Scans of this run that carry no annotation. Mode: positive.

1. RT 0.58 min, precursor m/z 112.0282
Product m/z       Abund
    84.0150         100
    93.0203          69
    56.9651          24
    75.0097          21
    70.9419           7
    70.0289           6
    90.0150           5
    96.0079           4
    71.9404           4
    57.0338           4
   107.0310           4
    69.0336           3
    75.0442           3
    88.9522           3
    74.9754           3
    99.0202           2
    96.0245           2
    62.0021           2
   112.0282           2

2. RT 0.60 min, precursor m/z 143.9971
Product m/z       Abund
    84.9598         100
   102.9703          19
    99.0441          16
   125.9863           6
   121.9661           6
   122.0194           5
   120.9808           5
   127.0391           5
    71.0493           4
   126.9556           4
   120.0238           4
   143.9970           4
   120.9658           3
   125.0235           3
   102.9484           3
    98.0601           2
    85.0284           2
    56.9651           2

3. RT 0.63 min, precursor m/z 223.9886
Product m/z       Abund
   149.0123         100
   167.0228          34
   131.0016          30
   172.0283          15
   177.9558           6
   184.9682           6
    56.9654           5
   200.9716           5
   182.9504           5
   177.0075           4
   155.9749           4

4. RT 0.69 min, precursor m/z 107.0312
Product m/z       Abund
    56.9652         100
    84.0150          19
    93.0203           9
    70.9806           9
    88.9910           6
    79.0542           5
    79.0178           4
    75.0097           3
    88.9526           3
    88.0234           3
    88.0044           3
    80.0495           2
    74.9755           2
    91.0545           2
    97.0095           2
    97.9913           2
    93.0368           2

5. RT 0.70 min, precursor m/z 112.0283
Product m/z       Abund
    84.0150         100
    93.0203          64
    56.9651          57
    75.0097          22
    70.9805          10
    88.9911           7
    70.9420           7
    70.0289           6
    90.0151           5
    70.9581           5
    71.9520           4
    74.9754           4
    71.9404           4
   107.0308           4
    57.0339           4
    97.0076           3
    96.0080           3
    88.9523           3
    97.9912           3
    62.0022           3
   107.0014           3
    75.0440           3
    69.0336           3
    99.0201           2

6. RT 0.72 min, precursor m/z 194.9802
Product m/z       Abund
   149.0122         100
   177.0071          36
   131.0016          35
   167.0228          25
   172.0282          17
   166.9850          12
    56.9651           8
   112.9909           5
   190.0386           4
   150.9903           4
   113.9638           3
   138.0663           2

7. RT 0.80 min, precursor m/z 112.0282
Product m/z       Abund
    84.0150         100
    93.0203          63
    56.9651          35
    75.0097          21
    70.9419          10
    90.0150           5
    71.9403           5
    88.9525           4
    70.9580           4
    70.9806           4
    70.0289           3
   107.0311           3
    74.9755           3
    71.9519           3
    62.0021           3
    97.0076           3
    88.9909           3
    99.0205           2
    57.0339           2
    66.0045           2
    96.0081           2
    69.0337           2

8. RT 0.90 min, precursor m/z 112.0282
Product m/z       Abund
    84.0150         100
    93.0203          60
    56.9651          25
    75.0097          22
    70.9419           6
    70.0288           6
    90.0150           4
    57.0339           3
    96.0081           3
    74.9754           3
    88.9525           3
    71.9401           3
    99.0201           3
   107.0310           2
    62.0022           2
    69.0336           2
    66.0044           2

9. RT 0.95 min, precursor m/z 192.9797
Product m/z       Abund
   149.0122         100
   177.0071          44
   131.0016          31
   167.0228          27
   172.0281          16
   166.9849          15
    56.9652           6
   150.9902           6
   190.0388           5
   165.9868           3
   100.9909           2

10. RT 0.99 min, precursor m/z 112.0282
Product m/z       Abund
    84.0150         100
    93.0203          91
    56.9651          27
    75.0097          16
    70.0289           6
    90.0150           6
    57.0338           4
    99.0203           4
    96.0081           4
    70.9419           4
   107.0308           3
    69.0337           3
    74.9755           3
    75.0441           3
   112.0280           3
    62.0022           3
    88.9525           2

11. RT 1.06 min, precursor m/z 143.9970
Product m/z       Abund
    84.9597         100
   102.9703          18
    99.0440          15
   125.9863           7
   120.9808           6
   143.9969           5
   127.0390           5
   121.9660           4
    71.0492           4
    98.0600           4
   120.0237           3
   126.9555           3
   122.0194           3
   125.0232           3
   120.9654           3
    56.9652           2
   102.9480           2

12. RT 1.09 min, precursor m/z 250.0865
Product m/z       Abund
   250.0861         100
   226.9537          12
   131.0490          11
   208.9440           4
   203.9386           4
   175.1810           3
   149.0119           2
   135.0388           2
   116.9827           2
    52.9090           2
    63.0155           2

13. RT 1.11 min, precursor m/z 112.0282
Product m/z       Abund
    84.0150         100
    93.0203          65
    56.9651          24
    75.0097          20
    70.9419           7
    70.0289           5
    90.0150           4
    96.0079           4
    71.9403           3
    57.0338           3
    99.0203           3
    62.0022           3
    88.9525           3
   107.0311           3
    74.9754           3
    75.0442           2
    69.0336           2

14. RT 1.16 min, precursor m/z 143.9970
Product m/z       Abund
    84.9597         100
   102.9703          19
    99.0441          17
   120.9808           6
   121.9661           5
   125.9863           5
   143.9969           4
    71.0491           4
   127.0390           4
   120.0237           3
   125.0236           3
   122.0192           3
   126.9554           3
    98.0600           3
   120.9657           3
   102.9484           2
    56.9651           2

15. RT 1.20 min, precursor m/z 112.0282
Product m/z       Abund
    84.0150         100
    93.0203          57
    56.9652          27
    75.0097          20
    70.9419           7
    70.0289           6
    90.0151           4
    57.0339           3
   107.0310           3
    96.0080           3
    88.9524           3
    74.9754           3
    75.0441           3
    62.0021           3
    99.0203           3
    71.9403           2
    69.0336           2
    66.0045           2

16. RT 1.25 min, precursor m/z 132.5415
Product m/z       Abund
    72.9372         100
   113.9637          75
    90.9477          48
    86.0965           9
    84.0151           8
   108.9584           7
    93.0204           5
    57.9352           4
   112.0283           3
   114.9655           3
    73.9377           3

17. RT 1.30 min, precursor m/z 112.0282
Product m/z       Abund
    84.0150         100
    93.0203          66
    56.9652          24
    75.0097          20
    90.0150           6
    70.0289           6
    70.9419           6
    96.0080           4
    57.0339           3
    71.9402           3
   107.0311           3
    75.0441           3
    99.0203           3
    88.9524           3
    74.9754           3
    69.0337           2

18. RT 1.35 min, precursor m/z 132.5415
Product m/z       Abund
    72.9372         100
   113.9637          77
    90.9477          49
    86.0964          10
    84.0150           8
   108.9583           8
    93.0203           7
    73.9376           3
   114.9647           3
    57.9351           2
   112.0281           2

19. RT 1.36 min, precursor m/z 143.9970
Product m/z       Abund
    84.9597         100
   102.9702          18
    99.0440          12
   125.9863           6
   121.9664           5
   120.9808           5
   143.9972           5
   120.0236           5
   122.0192           4
   126.9555           4
    71.0493           4
   127.0390           4
   125.0233           3
   120.9655           3
    56.9651           3
    98.0599           2
   102.9480           2
   125.9641           2

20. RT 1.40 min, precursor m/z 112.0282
Product m/z       Abund
    84.0151         100
    93.0204          70
    56.9652          26
    75.0098          23
    70.9420           9
    70.0289           7
    71.9404           5
    88.9524           5
    90.0150           5
    96.0081           4
    57.0339           4
   107.0311           3
    99.0203           3
    69.0337           3
    75.0442           2
    74.9756           2

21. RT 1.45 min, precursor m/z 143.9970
Product m/z       Abund
    84.9597         100
   102.9703          20
    99.0441          10
   122.0192           7
   121.9662           7
   120.0237           6
   125.9862           6
   120.9806           6
   143.9967           4
   126.9556           3
   127.0390           3
    98.0601           3
   120.9656           3
   125.0232           3
    71.0493           2
    56.9652           2
   102.9485           2

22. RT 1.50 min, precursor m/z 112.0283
Product m/z       Abund
    84.0150         100
    93.0203          66
    56.9652          27
    75.0098          23
    70.9419          12
    70.0288           7
    71.9403           5
    88.9523           5
    90.0151           5
    57.0339           4
    96.0082           4
   107.0310           4
    69.0337           3
    62.0022           2
    71.9520           2

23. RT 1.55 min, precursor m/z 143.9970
Product m/z       Abund
    84.9598         100
   102.9703          19
    99.0441          10
   121.9663           8
   120.0238           7
   122.0193           7
   120.9808           7
   125.9863           6
   143.9968           4
   126.9555           3
    56.9652           3
    98.0600           3
   127.0390           3
    71.0494           2
   120.9656           2
   125.0233           2
    97.0078           2

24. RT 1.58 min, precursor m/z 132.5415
Product m/z       Abund
    72.9372         100
   113.9637          75
    90.9477          46
    84.0150          10
   108.9582           8
    86.0965           8
    93.0203           8
    73.9376           3
   114.9664           3
   112.0281           3
    90.0150           2

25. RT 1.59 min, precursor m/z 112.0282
Product m/z       Abund
    84.0151         100
    93.0203          64
    56.9652          26
    75.0098          22
    70.9419          10
    90.0151           6
    70.0289           6
    71.9403           6
    88.9524           6
    96.0080           4
    69.0338           3
    57.0339           3
   107.0311           3
    75.0442           3
    62.0022           3
    74.9755           2
    70.9580           2
    99.0203           2

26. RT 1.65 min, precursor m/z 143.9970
Product m/z       Abund
    84.9597         100
   102.9703          18
   120.0237          10
   122.0193           8
   121.9663           8
    99.0441           7
   125.9862           7
   120.9808           6
   143.9967           4
   126.9553           3
   127.0391           2
   102.9482           2
   120.9656           2
    71.0493           2
    97.0076           2
    56.9651           2
    98.0600           2
   125.0236           2

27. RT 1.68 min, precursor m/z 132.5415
Product m/z       Abund
    72.9372         100
   113.9637          76
    90.9477          47
    84.0150           9
    86.0964           8
   108.9583           8
    93.0203           7
    73.9376           3
   112.0280           3
   114.9659           2
    75.0097           2

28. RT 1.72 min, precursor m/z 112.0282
Product m/z       Abund
    84.0150         100
    93.0203          64
    56.9651          28
    75.0097          19
    70.9419          16
    70.0289           8
    71.9404           8
    88.9523           7
    70.9579           4
    96.0079           4
   107.0310           4
    90.0149           3
    69.0337           3
    99.0201           3
    57.0338           3
    71.9520           3
    62.0022           3
    74.9754           2
    75.0441           2
    66.0048           2

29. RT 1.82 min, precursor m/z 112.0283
Product m/z       Abund
    84.0150         100
    93.0203          66
    56.9652          29
    75.0098          22
    70.9419          15
    71.9403          10
    70.0289           9
    88.9525           7
    90.0149           6
    96.0080           5
    69.0337           4
    70.9579           4
    57.0340           4
    99.0204           4
   107.0309           4
    71.9519           3
    89.0020           3
    88.0042           3
    88.0232           3
    62.0021           3
    98.0072           3
    97.0096           2
    55.0546           2
    81.0098           2
    75.0442           2

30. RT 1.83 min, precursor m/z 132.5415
Product m/z       Abund
    72.9372         100
   113.9638          74
    90.9477          47
    84.0150          11
    86.0965           9
    93.0204           9
   108.9584           8
    73.9376           3
   114.9652           3
   112.0282           2
    90.0151           2

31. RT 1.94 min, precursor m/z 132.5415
Product m/z       Abund
    72.9372         100
   113.9637          75
    90.9477          48
    84.0150          11
    86.0964          10
   108.9583           9
    93.0203           8
    73.9376           4
    90.0150           3
   112.0281           3
   114.9659           2

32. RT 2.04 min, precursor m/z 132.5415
Product m/z       Abund
    72.9372         100
   113.9637          75
    90.9477          48
    84.0151          13
   108.9583           9
    86.0965           9
    93.0203           9
   112.0281           4
    73.9376           3
   114.9658           3
    90.0151           2

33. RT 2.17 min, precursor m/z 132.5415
Product m/z       Abund
    72.9372         100
   113.9637          76
    90.9477          51
    86.0965          14
    84.0150          13
    93.0203          11
   108.9583           8
   112.0281           4
    90.0151           3
    73.9376           3
   114.9650           3
    99.0204           2

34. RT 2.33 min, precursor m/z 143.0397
Product m/z       Abund
    84.9597         100
   120.0237          68
   102.9703          19
    60.9580          14
   118.9676          14
    97.0076          12
   125.0235           7
   125.9863           6
   120.9808           6
   102.0218           4
   102.0130           4
   120.9653           3
    79.0179           3
    56.9653           3
   113.9634           2
    88.0231           2
   100.1119           2
    97.0284           2
   101.0251           2

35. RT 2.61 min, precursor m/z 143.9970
Product m/z       Abund
    84.9597         100
   122.0192          34
   120.0237          34
    79.0179          32
   121.9662          30
    88.0232          28
   102.9703          20
    60.9580          10
    97.0075           9
    56.9652           7
   120.9808           6
   125.9864           5
    99.0441           5
    62.9293           5
   143.9969           4
    70.0127           4
    97.0284           3
    98.0599           3
   120.9652           3
   125.0229           3
    78.9973           2
   102.0131           2
    71.0494           2
   100.1119           2
   102.0338           2

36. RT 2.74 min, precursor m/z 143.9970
Product m/z       Abund
    84.9597         100
   120.0237          36
   121.9662          35
   122.0193          34
    79.0179          23
    88.0232          20
   102.9703          17
    60.9580          11
    97.0077          10
   125.9864           7
   120.9807           5
    62.9293           5
   120.9651           4
    56.9652           4
    99.0441           4
   143.9970           3
   103.9555           3
   100.1119           3
   102.0130           3
    98.0600           2
   102.0219           2
    70.0128           2
    71.0493           2
   127.0384           2

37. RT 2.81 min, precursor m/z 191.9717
Product m/z       Abund
   128.0193         100
   105.9630          72
   107.9598          38
   151.9771          25
   149.9402          13
   149.9525          11
   149.0126          11
   156.9923           9
   151.0358           8
   150.0155           8
   146.0294           7
   140.0465           6
    57.9648           6
   169.9604           6
    91.0656           6
    65.9798           5

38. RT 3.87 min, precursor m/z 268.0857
Product m/z       Abund
   245.0692         100
   263.0807          54
   227.0585          40
   226.9550          23
   211.1431          22
   204.9333          10
   268.0857           8
   244.9656           7
   194.0096           7
   250.0731           7
   223.1445           6
   203.8960           6
    84.9599           6

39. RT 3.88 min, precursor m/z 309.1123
Product m/z       Abund
   245.0697         100
   263.0801          84
   227.0589          20
   268.0855          18
   286.0970           8
   220.9057           2

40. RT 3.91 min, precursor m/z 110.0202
Product m/z       Abund
    87.0041         100
    96.0093          17
   110.0201           7
    77.9988           6
    88.0042           6
    56.9651           5
    88.0231           5
    97.0096           4
    72.9371           4
    86.0065           4
    99.0134           3
    90.9477           3
    67.0546           3
    60.0447           2
    82.0650           2
    98.0137           2

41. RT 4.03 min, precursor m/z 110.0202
Product m/z       Abund
    87.0041         100
    96.0093          16
    97.0096           6
    77.9986           6
   110.0199           6
    88.0042           5
    88.0231           5
    56.9652           5
    72.9371           4
    90.9475           3
    99.0132           3
    86.0063           3
    97.0284           2
    98.0134           2

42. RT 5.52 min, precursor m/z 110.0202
Product m/z       Abund
    87.0041         100
    96.0094          20
    88.0043           7
    77.9987           6
   110.0203           5
    67.0544           5
    97.0097           5
    98.0134           4
    72.9370           3
    56.9651           3
    88.0231           3
    90.9478           3
    86.0064           2
    74.9977           2
    99.0134           2
    81.0700           2

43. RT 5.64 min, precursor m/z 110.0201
Product m/z       Abund
    87.0041         100
    96.0093          23
    88.0042          10
    97.0096          10
   110.0201           8
    77.9988           8
    67.0545           7
    88.0232           7
    98.0138           5
    99.0139           5
    56.9653           4
    81.0699           3
    90.9477           3
    82.0652           3
    86.0063           2
    72.9371           2
    60.0447           2

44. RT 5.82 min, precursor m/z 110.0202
Product m/z       Abund
    87.0041         100
    96.0093          17
    77.9987           8
    88.0042           7
   110.0201           7
    97.0095           6
    98.0135           4
    88.0231           4
    56.9651           4
    86.0063           4
    67.0544           4
    99.0129           3
    90.9477           3
    72.9371           2

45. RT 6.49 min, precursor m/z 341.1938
Product m/z       Abund
   341.1935         100
   296.2941          11
   204.9333          11
   276.9541          10
   319.1436           4
   258.9440           4
   294.9649           3
   311.1838           3
   163.0279           3
   186.9237           3
   222.9440           3
   249.9160           2
   301.1332           2
   186.0439           2
    84.9595           2
   273.1334           2
   238.1952           2
    65.0951           1

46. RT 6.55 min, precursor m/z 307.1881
Product m/z       Abund
   220.9060         100
   202.8954          25
   238.9167          21
   243.9223          19
   307.1880           9
   225.9106           5
   192.9109           4
   261.9318           3
   184.8853           3

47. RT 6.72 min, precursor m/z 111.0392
Product m/z       Abund
    87.0040         100
    97.0095          85
    88.0043          67
    98.0074          27
    88.0232          25
    96.0092          22
    89.0020          12
    56.9652          11
   106.0147           6
    70.0653           5
    54.0512           5
    97.8994           4

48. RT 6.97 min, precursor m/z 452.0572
Product m/z       Abund
   429.0419         100
   411.0303          91
   452.0555          30
    84.9598          28
   343.0244          19
   325.0150           8
   319.1989           6
   102.9701           5
   146.8769           5
   319.7663           5
   238.1908           5
   315.0194           5
    51.0175           4

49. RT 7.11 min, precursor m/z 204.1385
Product m/z       Abund
   204.1383         100
   113.9638          42
   131.9743          17
   154.9903          12
   121.9574           9
   112.9668           5
   139.9674           2
    72.9371           2
   114.0549           1
   110.9299           1

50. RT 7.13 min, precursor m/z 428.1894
Product m/z       Abund
   341.1305         100
   190.9532          29
   172.9428          26
   323.1193          18
   359.1418          13
   364.1465          13
   154.9324           7
   309.2789           6
   195.9589           6
   305.1112           4
   346.1374           4
   213.9689           4
   136.9226           4
   342.1334           4

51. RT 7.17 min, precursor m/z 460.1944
Product m/z       Abund
   391.1459         100
   409.1582          21
   414.1624          19
   373.1383          12
   392.1480           5
   396.1509           3
   233.8003           3
   224.0629           3
   410.1620           3
   103.9350           2
   134.0497           2
    54.0723           2
    72.0651           2

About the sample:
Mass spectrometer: Q Exactive
Run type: blank
Method: LC-MS/MS, Q Exactive, DDA
Study: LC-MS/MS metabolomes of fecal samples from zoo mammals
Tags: Feces
Repository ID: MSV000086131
